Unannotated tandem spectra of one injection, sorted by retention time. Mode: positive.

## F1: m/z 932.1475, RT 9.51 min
m/e | intensity
--- | ---
117.0897 | 25
175.1319 | 17
389.2502 | 18
563.3773 | 20
621.4183 | 19
679.4590 | 23
737.5027 | 21
795.5450 | 23
928.6515 | 14
929.1709 | 180
929.6695 | 251
930.1719 | 97
930.6403 | 158
932.1481 | 999

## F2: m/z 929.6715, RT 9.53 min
m/e | intensity
--- | ---
117.0905 | 147
175.1320 | 91
505.3329 | 120
563.3777 | 115
621.4180 | 156
679.4608 | 143
737.4992 | 131
795.5458 | 98
853.5831 | 86
926.6960 | 87
927.1874 | 113
927.6962 | 97
928.1623 | 106
929.6673 | 999

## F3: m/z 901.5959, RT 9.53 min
m/e | intensity
--- | ---
87.0425 | 170
101.0935 | 31
117.0908 | 32
200.1213 | 31
203.1274 | 20
229.1415 | 44
233.1730 | 20
878.5968 | 89
879.0923 | 99
879.6013 | 70
897.6559 | 28
899.1227 | 278
899.6231 | 288
901.5984 | 999

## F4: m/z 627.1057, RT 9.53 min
m/e | intensity
--- | ---
99.0787 | 650
117.0893 | 984
157.1205 | 517
175.1310 | 502
186.1239 | 618
215.1455 | 860
247.8266 | 999
273.1826 | 557
325.2184 | 629
438.2900 | 517
447.2954 | 635
505.3331 | 549
563.3771 | 696
621.4126 | 531

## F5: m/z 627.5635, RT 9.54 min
m/e | intensity
--- | ---
81.0453 | 666
99.0983 | 604
117.1124 | 933
175.1660 | 632
186.1579 | 642
215.1876 | 818
244.2129 | 849
247.8777 | 999
267.2277 | 915
273.2365 | 718
389.3300 | 490
447.3788 | 776
505.4317 | 602
621.5410 | 732

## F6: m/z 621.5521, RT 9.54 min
m/e | intensity
--- | ---
81.0451 | 665
117.1111 | 999
175.1646 | 482
186.1577 | 491
215.1847 | 635
247.8762 | 471
248.2093 | 586
389.3261 | 523
438.3726 | 605
505.4323 | 564
618.8647 | 523
619.1934 | 515
619.4819 | 827
619.5497 | 676

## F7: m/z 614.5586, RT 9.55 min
m/e | intensity
--- | ---
81.0457 | 280
108.1061 | 579
117.1118 | 999
137.1308 | 335
157.1538 | 335
166.1611 | 349
175.1632 | 329
195.1836 | 377
195.8411 | 335
215.1879 | 571
233.2157 | 375
447.3707 | 327
611.5103 | 367
612.5277 | 291

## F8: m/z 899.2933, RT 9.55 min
m/e | intensity
--- | ---
87.0594 | 368
101.1145 | 96
233.2212 | 105
878.7790 | 268
879.2661 | 220
879.7463 | 95
879.7827 | 150
880.2695 | 102
894.8754 | 107
895.2794 | 87
895.7632 | 103
896.8083 | 229
897.3088 | 202
899.2963 | 999

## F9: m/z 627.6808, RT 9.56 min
m/e | intensity
--- | ---
81.0606 | 603
117.1350 | 999
186.1942 | 597
215.2268 | 504
233.2613 | 487
244.2585 | 487
247.9239 | 722
267.2764 | 903
325.3426 | 540
380.3925 | 580
389.3966 | 459
409.4217 | 537
505.5248 | 592
621.6586 | 731

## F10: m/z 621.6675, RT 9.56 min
m/e | intensity
--- | ---
81.0600 | 423
99.1169 | 451
117.1341 | 456
186.1936 | 451
267.2791 | 530
389.3988 | 677
409.4235 | 456
438.4526 | 429
447.4652 | 629
467.4893 | 498
505.5237 | 447
619.3150 | 561
619.6026 | 999
619.6707 | 600

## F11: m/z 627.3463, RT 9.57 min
m/e | intensity
--- | ---
99.1152 | 518
117.1336 | 802
186.1941 | 999
215.2262 | 584
233.2600 | 485
244.2590 | 389
247.9218 | 689
267.2789 | 634
273.2907 | 446
305.9883 | 522
344.6980 | 377
447.4627 | 618
563.5930 | 592
621.6574 | 619

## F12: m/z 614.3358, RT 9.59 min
m/e | intensity
--- | ---
87.0770 | 360
101.1334 | 191
108.1261 | 454
115.1180 | 320
117.1349 | 999
137.1578 | 256
157.1805 | 210
166.1904 | 371
175.1988 | 568
196.2148 | 240
215.2301 | 263
233.2605 | 473
563.5817 | 188
612.1243 | 199

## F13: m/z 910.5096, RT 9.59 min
m/e | intensity
--- | ---
87.0770 | 230
99.1176 | 514
101.1324 | 302
108.1259 | 225
115.1187 | 493
117.1337 | 999
137.1562 | 269
157.1780 | 200
159.1984 | 227
175.1976 | 727
204.2314 | 437
233.2623 | 641
262.2984 | 388
291.3253 | 634

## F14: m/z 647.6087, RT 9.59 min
m/e | intensity
--- | ---
117.1338 | 23
157.1828 | 24
226.1815 | 21
232.2056 | 21
335.2628 | 21
337.2325 | 999
338.2379 | 150
365.2684 | 31
629.3008 | 25
644.7037 | 58
644.7415 | 35
645.6599 | 30
645.7228 | 31
647.6089 | 392

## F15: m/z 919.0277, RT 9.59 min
m/e | intensity
--- | ---
99.1173 | 451
117.1339 | 833
175.1984 | 660
215.2289 | 538
233.2620 | 453
244.2577 | 519
273.2885 | 492
302.3224 | 564
447.4667 | 556
563.5933 | 443
621.6541 | 519
679.7188 | 492
916.9730 | 915
917.4753 | 999

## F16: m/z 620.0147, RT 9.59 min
m/e | intensity
--- | ---
81.0604 | 752
99.1147 | 523
175.1991 | 729
186.1926 | 794
233.2623 | 600
244.2604 | 628
247.9205 | 999
267.2784 | 565
273.2856 | 502
380.8981 | 470
389.3987 | 665
409.4227 | 547
447.4615 | 574
505.5192 | 586

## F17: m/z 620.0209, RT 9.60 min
m/e | intensity
--- | ---
99.1167 | 671
117.1335 | 999
175.1969 | 657
186.1945 | 701
228.9021 | 657
233.2636 | 601
247.9235 | 929
267.2786 | 743
273.2895 | 993
389.3982 | 696
409.4288 | 612
438.4489 | 634
447.4617 | 877
563.5868 | 601

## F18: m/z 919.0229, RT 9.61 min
m/e | intensity
--- | ---
99.1162 | 441
117.1341 | 815
175.1985 | 654
215.2253 | 408
233.2641 | 416
244.2594 | 473
273.2892 | 593
447.4651 | 573
621.6579 | 391
679.7159 | 483
737.7780 | 470
795.8405 | 487
916.9726 | 999
917.4689 | 990

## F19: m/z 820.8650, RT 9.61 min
m/e | intensity
--- | ---
117.1343 | 155
157.1868 | 97
206.2195 | 91
337.2302 | 97
651.7413 | 74
764.4693 | 128
764.8279 | 95
765.1477 | 140
798.3541 | 78
798.8527 | 94
818.3873 | 247
818.8911 | 454
819.3527 | 87
820.8629 | 999

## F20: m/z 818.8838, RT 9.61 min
m/e | intensity
--- | ---
115.1159 | 292
117.1398 | 253
718.8772 | 200
764.4738 | 319
764.8186 | 438
765.1591 | 423
792.3427 | 248
798.3470 | 283
814.8671 | 331
815.3510 | 999
815.8671 | 981
816.3763 | 990
816.8668 | 641
818.8940 | 653

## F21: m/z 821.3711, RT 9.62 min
m/e | intensity
--- | ---
117.1350 | 95
157.1822 | 88
175.1993 | 85
233.2625 | 95
337.2294 | 91
764.4847 | 122
764.8150 | 216
765.1501 | 99
765.4933 | 96
797.8688 | 65
818.3916 | 387
818.8896 | 462
819.3947 | 203
821.3690 | 999

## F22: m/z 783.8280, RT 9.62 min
m/e | intensity
--- | ---
87.0747 | 273
117.1341 | 199
213.1945 | 91
258.2566 | 106
365.2733 | 244
445.4010 | 117
726.4521 | 96
737.7842 | 120
779.8417 | 98
780.8420 | 146
781.4989 | 184
781.8430 | 408
782.1848 | 257
783.8361 | 999

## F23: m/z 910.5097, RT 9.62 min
m/e | intensity
--- | ---
87.0750 | 291
99.1141 | 234
101.1337 | 165
108.1262 | 427
115.1162 | 395
117.1346 | 863
157.1815 | 187
166.1924 | 234
175.1978 | 879
204.2290 | 183
233.2626 | 999
291.3321 | 326
349.3926 | 191
599.6820 | 167

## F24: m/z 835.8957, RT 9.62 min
m/e | intensity
--- | ---
87.0753 | 140
101.1337 | 143
117.1354 | 437
157.1802 | 138
215.2259 | 138
233.2663 | 154
235.2470 | 138
291.3298 | 171
337.2358 | 217
438.4599 | 157
496.5191 | 196
833.4124 | 229
833.9210 | 177
835.8998 | 999

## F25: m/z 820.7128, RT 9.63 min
m/e | intensity
--- | ---
99.1001 | 95
157.1490 | 92
215.2006 | 58
264.2310 | 65
337.1633 | 69
764.3379 | 60
764.6685 | 136
765.0051 | 91
765.3240 | 71
797.7002 | 81
816.7224 | 101
818.2309 | 461
818.7363 | 444
820.7101 | 999

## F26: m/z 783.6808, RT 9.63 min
m/e | intensity
--- | ---
87.0597 | 190
117.1116 | 129
157.1491 | 80
186.1615 | 84
206.1800 | 64
229.1799 | 84
256.2094 | 74
389.3145 | 67
780.6624 | 73
780.7045 | 96
781.3533 | 138
781.6849 | 344
782.0267 | 181
783.6848 | 999

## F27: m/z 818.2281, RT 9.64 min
m/e | intensity
--- | ---
157.1516 | 243
175.1666 | 163
764.3384 | 171
764.6687 | 145
765.0128 | 204
797.7015 | 355
814.6959 | 603
815.1844 | 767
815.6268 | 134
815.7163 | 776
816.1505 | 252
816.2227 | 999
816.7269 | 390
818.2299 | 362

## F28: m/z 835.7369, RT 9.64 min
m/e | intensity
--- | ---
87.0582 | 150
99.0957 | 120
233.2208 | 124
302.7651 | 134
337.1684 | 95
447.3966 | 98
467.3927 | 112
525.4478 | 168
679.5821 | 94
737.6319 | 124
783.6804 | 113
784.0366 | 117
833.2749 | 135
835.7394 | 999

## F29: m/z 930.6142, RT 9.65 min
m/e | intensity
--- | ---
87.0423 | 125
99.0789 | 122
117.0881 | 159
447.2898 | 153
505.3389 | 173
563.3788 | 142
621.4127 | 257
622.4180 | 116
679.4623 | 203
737.5029 | 164
795.5433 | 179
928.1424 | 365
928.6467 | 363
930.6228 | 999

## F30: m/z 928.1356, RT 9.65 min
m/e | intensity
--- | ---
87.0422 | 736
117.0912 | 614
157.1214 | 347
447.2909 | 615
505.3330 | 671
563.3777 | 890
621.4155 | 831
679.4507 | 648
737.5017 | 999
738.5004 | 433
795.5494 | 804
853.5793 | 670
921.1548 | 356
928.1407 | 962

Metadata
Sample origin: Homo sapiens
Mass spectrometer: maXis
Sample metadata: material: feces
Study: Danone fermentation study
